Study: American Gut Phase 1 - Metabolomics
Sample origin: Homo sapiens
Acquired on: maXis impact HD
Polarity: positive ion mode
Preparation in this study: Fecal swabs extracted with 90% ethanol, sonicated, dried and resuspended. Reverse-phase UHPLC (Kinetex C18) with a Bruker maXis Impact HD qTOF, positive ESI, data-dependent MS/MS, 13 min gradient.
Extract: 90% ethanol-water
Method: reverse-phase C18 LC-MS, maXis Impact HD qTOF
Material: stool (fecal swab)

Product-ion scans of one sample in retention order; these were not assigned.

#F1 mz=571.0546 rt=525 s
571.0555:100 569.3085:35 117.0891:33 186.1247:18 289.2066:17 137.0618:14 233.1786:10 151.0869:10 124.0868:10 312.3207:10 159.1321:9 201.0926:9 273.1894:9 203.1238:8 334.2325:8 207.1297:8 331.2263:8 440.4098:8

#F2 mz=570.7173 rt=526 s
570.7207:100 567.8984:20 152.0045:20 290.9545:16 172.1092:15 460.3730:14 568.5547:14 371.1448:13 311.3024:13 117.0901:12 300.2843:12 186.1221:12 387.2426:12 233.1754:12 360.7586:11 284.2898:10 301.2991:10 130.0576:9

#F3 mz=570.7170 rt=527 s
570.7192:100 568.5813:16 117.0840:12 568.4337:11 429.2826:10 175.1324:9 186.1224:9 157.1011:7 244.1687:7 565.8080:7 146.0830:7 311.2273:7 271.1870:6 101.0634:6 113.0572:6 332.2248:6 505.3296:6 331.7426:5

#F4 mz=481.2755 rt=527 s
267.1750:100 479.1784:93 289.2251:80 98.9823:78 479.3341:76 288.1377:63 438.1492:58 151.1452:56 81.0283:54 162.9100:46 215.0793:46 384.2982:41 435.2423:41 220.0116:39

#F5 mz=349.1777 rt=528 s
150.1317:100 347.1808:100 347.1281:87 202.0933:79 180.9176:75 289.1735:75

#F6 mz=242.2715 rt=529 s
192.8752:100 127.1500:92 224.0932:76 85.1031:62 203.1160:62 225.1129:59 155.0664:49

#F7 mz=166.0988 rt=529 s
166.0955:100 124.0856:52 125.0671:4 83.0621:3 148.0852:2

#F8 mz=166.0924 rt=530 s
166.0955:100 124.0858:71 84.0419:12 83.0585:5 148.0838:4 150.1370:3 107.0547:2 151.0054:2

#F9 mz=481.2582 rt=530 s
481.2631:100 151.0054:10 296.2628:10 455.2112:9 479.2426:9 148.0477:8 92.0595:8 353.1738:8 240.8534:8 80.9702:7 129.0530:7 236.2072:7 263.9052:7 141.0976:6 479.3245:6 311.1339:6 233.2289:6 338.9670:6

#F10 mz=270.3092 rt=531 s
85.1003:100 207.9440:80 127.0765:63 230.1472:61 214.1094:55 193.1193:43 215.1058:43 241.1225:43 228.1163:41 190.1223:39

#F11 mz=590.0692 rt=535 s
590.0683:100 587.5532:15 587.4149:10 310.3111:7 115.1151:6 157.0969:6 194.0074:5 187.1254:5 443.0626:5 275.1649:5 349.2590:5 535.1795:5 535.2756:5 215.1448:5 502.3174:5 207.1237:4 186.0972:4 285.0416:4

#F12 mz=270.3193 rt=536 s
270.3154:100 85.1000:7 145.0760:6 172.0896:5 242.2018:4
